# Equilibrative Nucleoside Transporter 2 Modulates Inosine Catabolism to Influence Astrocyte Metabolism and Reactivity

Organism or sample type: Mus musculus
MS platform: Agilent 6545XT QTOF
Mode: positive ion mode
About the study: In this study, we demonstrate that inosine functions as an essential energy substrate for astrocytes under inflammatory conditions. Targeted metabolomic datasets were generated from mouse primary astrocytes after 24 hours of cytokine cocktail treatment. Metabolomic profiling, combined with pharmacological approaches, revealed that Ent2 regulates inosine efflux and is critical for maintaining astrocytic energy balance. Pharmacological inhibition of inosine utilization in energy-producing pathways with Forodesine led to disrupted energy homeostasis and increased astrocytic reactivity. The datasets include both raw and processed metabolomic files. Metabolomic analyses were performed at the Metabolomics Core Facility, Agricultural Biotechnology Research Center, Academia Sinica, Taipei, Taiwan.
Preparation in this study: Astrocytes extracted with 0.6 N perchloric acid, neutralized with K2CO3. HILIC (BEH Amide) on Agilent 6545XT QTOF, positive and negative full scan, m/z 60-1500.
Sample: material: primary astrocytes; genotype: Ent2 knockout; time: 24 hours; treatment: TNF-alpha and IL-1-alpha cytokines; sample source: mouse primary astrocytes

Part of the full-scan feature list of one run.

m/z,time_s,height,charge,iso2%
181.123,76,5.8e2,-,-
604.388,76,5.6e2,-,-
124.111,76,5.0e2,-,-
94.065,76,4.7e2,-,-
168.137,76,4.6e2,-,-
95.024,76,4.2e2,-,-
211.132,76,4.2e2,-,-
191.154,76,4.1e2,-,-
204.138,76,3.3e2,-,-
220.169,76,2.7e2,-,-
119.086,77,1.6e3,-,-
198.148,77,1.4e3,-,-
170.117,77,9.7e2,-,-
169.085,77,8.7e2,-,-
141.091,77,6.7e2,-,-
114.092,77,6.3e2,-,-
178.122,77,6.3e2,-,-
55.054,77,6.1e2,-,-
140.107,77,5.8e2,-,-
112.076,77,5.3e2,-,-
213.145,77,5.1e2,-,-
164.107,77,4.6e2,-,-
122.072,77,1.5e3,-,-
281.160,77,1.4e3,-,-
95.060,77,1.2e3,-,-
96.044,77,1.1e3,-,-
249.135,77,1.1e3,-,-
309.156,77,1.1e3,-,-
101.060,77,1.0e3,-,-
446.293,77,8.4e2,-,-
102.091,77,8.0e2,-,-
265.130,77,7.3e2,-,-
109.076,77,7.3e2,-,-
306.242,77,5.6e2,-,-
135.081,77,4.9e2,-,-
131.082,77,4.8e2,-,-
96.080,77,4.8e2,-,-
168.103,77,4.3e2,-,-
131.070,77,3.9e2,-,-
358.243,77,3.6e2,-,-
144.102,77,3.6e2,-,-
321.130,78,1.6e3,-,-
98.060,78,1.6e3,-,-
131.027,78,1.5e3,-,-
115.056,78,1.4e3,-,-
304.299,78,1.4e3,-,-
148.043,78,1.3e3,-,-
277.104,78,1.3e3,-,-
88.076,78,1.3e3,-,-
127.086,78,1.3e3,-,-
74.060,78,1.3e3,-,-
295.155,78,1.3e3,-,-
97.040,78,1.2e3,-,-
153.138,78,1.2e3,-,-
285.227,78,1.2e3,-,-
526.291,78,1.2e3,-,-
370.012,78,1.1e3,-,-
159.082,78,1.1e3,-,-
423.274,78,1.1e3,-,-
489.313,78,1.1e3,-,-
197.074,78,1.1e3,-,-
255.955,78,1.0e3,-,-
87.044,78,1.0e3,-,-
168.065,78,9.6e2,-,-
533.338,78,9.5e2,-,-
524.272,78,9.3e2,-,-
172.143,78,8.9e2,-,-
237.135,78,8.2e2,-,-
226.928,78,7.6e2,-,-
197.967,78,7.1e2,-,-
171.988,78,6.4e2,-,-
56.049,78,5.8e2,-,-
180.101,78,5.5e2,-,-
283.949,78,1.2e3,-,-
85.040,78,9.0e2,-,-
78.034,78,8.4e2,-,-
54.034,78,8.4e2,-,-
171.149,78,7.8e2,-,-
310.221,78,7.6e2,-,-
163.042,79,1.5e3,-,-
109.064,79,1.4e3,-,-
90.012,79,1.3e3,-,-
259.951,79,1.2e3,-,-
526.330,79,1.1e3,-,-
118.024,79,1.1e3,-,-
145.032,79,1.0e3,-,-
299.985,79,8.6e2,-,-
444.116,79,7.9e2,-,-
75.026,79,7.7e2,-,-
138.938,79,6.7e2,-,-
272.975,79,5.9e2,-,-
724.448,79,1.2e3,2,-
504.318,79,1.2e3,2,-
746.461,79,8.5e2,-,-
768.473,79,7.2e2,-,-
182.190,79,6.9e2,-,-
199.053,79,6.1e2,-,-
790.487,79,5.0e2,-,-
460.293,79,4.2e2,-,-
503.653,80,4.5e2,-,-
250.988,80,4.1e2,-,-
318.299,80,3.5e2,-,-
533.004,80,3.3e2,-,-
285.097,80,8.2e2,-,-
267.145,80,6.5e2,-,-
93.044,80,5.5e2,-,-
226.101,80,5.3e2,-,-
316.284,80,5.3e2,-,-
201.102,81,1.1e3,-,-
200.139,81,1.0e3,-,-
167.116,81,7.3e2,-,-
213.104,81,3.9e2,-,-
184.144,81,3.3e2,-,-
132.065,81,1.4e3,-,-
100.039,81,1.1e3,-,-
146.081,81,6.8e2,-,-
247.111,81,4.0e2,-,-
650.394,82,1.2e3,2,-
606.869,82,8.8e2,2,-
716.433,82,6.6e2,2,-
313.185,82,5.3e2,-,-
628.380,82,1.5e3,2,-
97.065,82,1.4e3,-,-
562.342,82,1.3e3,2,-
122.081,82,1.2e3,-,-
584.355,82,1.2e3,2,-
672.407,82,1.1e3,2,-
694.420,82,1.0e3,2,-
540.328,82,8.4e2,2,-
518.319,82,7.7e2,2,-
496.303,82,4.1e2,-,-
244.190,83,1.6e3,-,-
198.185,83,1.5e3,-,-
208.170,83,6.5e2,-,-
223.977,83,6.2e2,-,-
163.148,83,3.9e2,-,-
161.093,83,3.8e2,-,-
136.039,83,3.3e2,-,-
113.115,83,3.0e2,-,-
291.141,83,2.6e2,-,-
606.367,83,1.3e3,1,-
206.101,83,9.3e2,-,-
203.139,83,4.8e2,-,-
209.154,83,4.5e2,-,-
738.447,83,4.5e2,2,-
199.191,83,4.0e2,-,-
760.459,83,3.4e2,-,-
629.385,83,3.0e2,-,-
282.145,83,2.9e2,-,-
225.132,84,7.1e2,-,-
269.158,84,4.3e2,-,-
245.185,84,3.7e2,-,-
211.131,84,3.3e2,-,-
202.105,84,2.8e2,-,-
276.976,85,5.4e2,-,-
116.071,85,4.2e2,-,-
115.086,85,3.7e2,-,-
228.194,85,3.6e2,-,-
144.065,85,9.1e2,-,-
277.163,85,5.4e2,-,-
195.138,85,4.8e2,-,-
155.070,85,4.2e2,-,-
110.060,85,4.2e2,-,-
155.117,86,1.5e3,-,-
288.216,86,8.6e2,-,-
85.028,86,4.0e2,-,-
391.283,86,3.7e2,-,-
191.071,86,3.4e2,-,-
369.261,86,5.7e2,-,-
211.119,86,4.2e2,-,-
143.117,86,4.0e2,-,-
57.034,86,3.1e2,-,-
203.048,86,2.7e2,-,-
269.059,86,2.7e2,-,-
86.060,87,1.5e3,-,-
74.060,87,1.5e3,-,-
105.070,87,7.1e2,-,-
102.011,87,6.0e2,-,-
141.065,87,4.7e2,-,-
399.346,87,6.1e2,-,-
425.362,87,4.4e2,-,-
421.328,87,4.4e2,-,-
404.087,87,3.8e2,-,-
327.178,87,3.7e2,-,-
370.012,87,3.2e2,-,-
257.971,88,1.6e3,-,-
283.949,88,1.3e3,-,-
104.071,88,1.2e3,-,-
383.989,88,6.1e2,-,-
135.081,88,2.6e2,-,-
100.075,88,1.6e3,-,-
134.081,88,1.3e3,-,-
212.165,88,7.6e2,-,-
336.974,88,5.2e2,-,-
222.113,88,4.7e2,-,-
128.070,89,1.3e3,-,-
115.076,89,7.5e2,-,-
269.197,89,5.7e2,-,-
252.157,89,5.0e2,-,-
308.139,89,3.7e2,-,-
170.087,89,2.9e2,-,-
467.245,90,5.3e2,-,-
306.976,90,4.6e2,-,-
371.264,90,4.1e2,-,-
300.968,90,1.4e3,-,-
241.030,90,8.1e2,-,-
263.012,90,6.4e2,-,-
88.076,90,5.3e2,-,-
525.017,91,3.1e2,-,-
322.950,91,3.1e2,-,-
106.086,91,2.8e2,-,-
546.998,91,2.7e2,-,-
129.023,92,9.3e2,-,-
151.115,93,5.6e2,-,-
159.007,93,3.8e2,-,-
302.195,95,1.2e3,-,-
213.032,95,7.2e2,-,-
85.910,95,4.0e2,-,-
143.030,96,7.2e2,-,-
112.076,96,3.2e2,-,-
149.082,96,3.4e2,-,-
200.094,97,9.7e2,-,-
112.095,97,4.5e2,-,-
113.115,98,3.7e2,-,-
98.060,99,5.3e2,-,-
421.328,99,3.1e2,-,-
96.044,99,3.2e2,-,-
80.050,100,1.4e3,-,-
123.055,100,8.5e2,-,-
168.065,100,7.4e2,-,-
110.096,100,6.4e2,-,-
73.085,100,5.4e2,-,-
130.086,100,5.2e2,-,-
99.055,100,4.0e2,-,-
198.149,100,2.8e2,-,-
222.112,100,3.8e2,-,-
85.910,100,3.4e2,-,-
107.086,100,3.2e2,-,-
144.085,101,1.4e3,-,-
350.027,101,4.1e2,-,-
110.058,101,4.0e2,-,-
176.118,101,3.9e2,-,-
75.092,101,3.2e2,-,-
312.977,101,3.9e2,-,-
123.116,101,3.3e2,-,-
181.123,102,3.8e2,-,-
142.122,102,3.5e2,-,-
200.037,103,1.0e3,-,-
235.020,103,3.7e2,-,-
251.981,103,3.5e2,-,-
228.194,103,3.4e2,-,-
344.018,103,2.7e2,-,-
261.189,104,4.3e2,-,-
79.054,104,4.1e2,-,-
94.065,104,3.8e2,-,-
181.059,105,3.8e2,-,-
105.954,105,3.7e2,-,-
211.134,106,3.7e2,-,-
288.288,106,3.5e2,-,-
197.103,106,1.1e3,-,-
103.955,107,9.8e2,-,-
153.091,107,4.3e2,-,-
85.910,107,3.4e2,-,-
317.200,108,6.3e2,-,-
250.891,108,3.5e2,-,-
155.107,108,3.4e2,-,-
227.126,108,3.2e2,-,-
466.220,108,3.1e2,-,-
226.082,108,1.5e3,-,-
160.901,108,9.2e2,-,-
103.051,108,8.3e2,-,-
169.086,108,5.0e2,-,-
166.086,108,2.5e2,-,-
223.976,109,5.9e2,-,-
183.102,109,4.7e2,-,-
111.043,109,4.3e2,-,-
74.096,109,2.9e2,-,-
152.070,109,6.8e2,-,-
104.107,109,6.2e2,-,-
198.196,109,6.1e2,-,-
66.034,109,4.1e2,-,-
157.086,109,3.5e2,-,-
370.105,109,3.5e2,-,-
104.071,110,8.4e2,-,-
157.169,110,4.3e2,-,-
83.085,110,3.8e2,-,-
155.070,110,3.7e2,-,-
122.081,110,1.3e3,-,-
247.074,110,7.8e2,-,-
55.054,110,5.1e2,-,-
195.138,110,3.2e2,-,-
86.071,111,8.5e2,-,-
196.144,111,7.9e2,-,-
339.141,111,3.6e2,-,-
175.001,111,1.1e3,-,-
100.112,111,4.9e2,-,-
179.116,111,4.1e2,-,-
290.123,111,3.4e2,-,-
272.185,112,1.1e3,-,-
80.948,112,8.7e2,-,-
253.061,112,7.5e2,-,-
96.922,112,6.5e2,-,-
128.072,112,6.4e2,-,-
376.183,112,5.9e2,-,-
117.110,112,4.7e2,-,-
240.101,112,4.7e2,-,-
152.022,112,4.2e2,-,-
330.057,112,3.6e2,-,-
112.094,112,3.3e2,-,-
95.024,112,3.3e2,-,-
352.045,112,3.2e2,-,-
120.019,112,1.3e3,-,-
239.015,112,1.2e3,-,-
213.069,112,1.1e3,-,-
182.031,112,8.4e2,-,-
118.122,112,8.2e2,-,-
70.065,112,5.9e2,-,-
82.040,112,5.4e2,-,-
158.027,112,4.8e2,-,-
207.025,112,4.7e2,-,-
85.028,112,3.8e2,-,-
142.122,112,3.1e2,-,-
201.087,113,1.1e3,-,-
85.051,113,9.8e2,-,-
112.895,113,7.6e2,-,-
399.346,113,6.7e2,-,-
181.999,113,6.5e2,-,-
183.996,113,6.4e2,-,-
129.101,113,6.2e2,-,-
427.377,113,4.9e2,-,-
391.284,113,4.3e2,-,-
85.065,113,3.9e2,-,-
116.053,113,3.2e2,-,-
185.165,113,2.9e2,-,-
119.073,113,1.5e3,-,-
446.052,113,1.3e3,-,-
149.023,113,8.6e2,-,-
225.035,113,7.1e2,-,-
141.010,113,6.7e2,-,-
425.361,113,5.4e2,-,-
244.011,113,5.2e2,-,-
709.069,113,3.7e2,-,-
444.055,114,9.5e2,-,-
393.050,114,9.3e2,-,-
499.056,114,8.0e2,-,-
448.049,114,7.7e2,-,-
711.067,114,7.6e2,-,-
118.065,114,7.3e2,-,-
501.053,114,5.3e2,-,-
165.010,114,4.3e2,-,-
389.055,114,4.2e2,-,-
717.059,114,4.1e2,-,-
391.052,114,8.4e2,-,-
715.061,114,7.4e2,-,-
497.058,114,5.3e2,-,-
554.055,114,2.9e2,-,-
713.064,115,9.2e2,-,-
442.059,115,4.1e2,-,-
1190.090,115,3.1e2,-,-
552.058,116,3.9e2,-,-
1192.088,117,4.4e2,-,-
553.056,118,3.5e2,-,-
1198.078,118,3.2e2,-,-
1194.085,119,5.2e2,-,-
1196.082,120,4.5e2,-,-
71.037,122,1.0e3,-,-
73.034,122,3.9e2,-,-
90.060,123,8.8e2,-,-
126.037,123,6.5e2,-,-
181.037,124,1.4e3,-,-
234.040,124,7.7e2,-,-
230.046,124,1.3e3,-,-
143.063,124,1.0e3,-,-
246.170,124,8.7e2,-,-
196.067,124,8.1e2,-,-
289.040,124,6.9e2,-,-
194.070,124,6.2e2,-,-
249.070,124,3.7e2,-,-
124.041,125,9.6e2,-,-
200.038,125,5.5e2,-,-
150.022,125,1.6e3,-,-
93.044,125,1.1e3,-,-
342.043,125,6.6e2,-,-
183.996,126,1.4e3,-,-
107.087,126,9.1e2,-,-
290.002,126,7.6e2,-,-
291.998,126,6.4e2,-,-
197.973,126,6.0e2,-,-
85.910,126,5.0e2,-,-
358.978,126,4.3e2,-,-
93.019,126,4.0e2,-,-
285.101,126,4.0e2,-,-
154.041,126,3.5e2,-,-
247.072,126,3.2e2,-,-
83.911,126,1.3e3,-,-
233.004,126,1.1e3,-,-
94.040,126,8.1e2,-,-
110.044,126,7.1e2,-,-
83.085,126,5.7e2,-,-
81.913,126,3.2e2,-,-
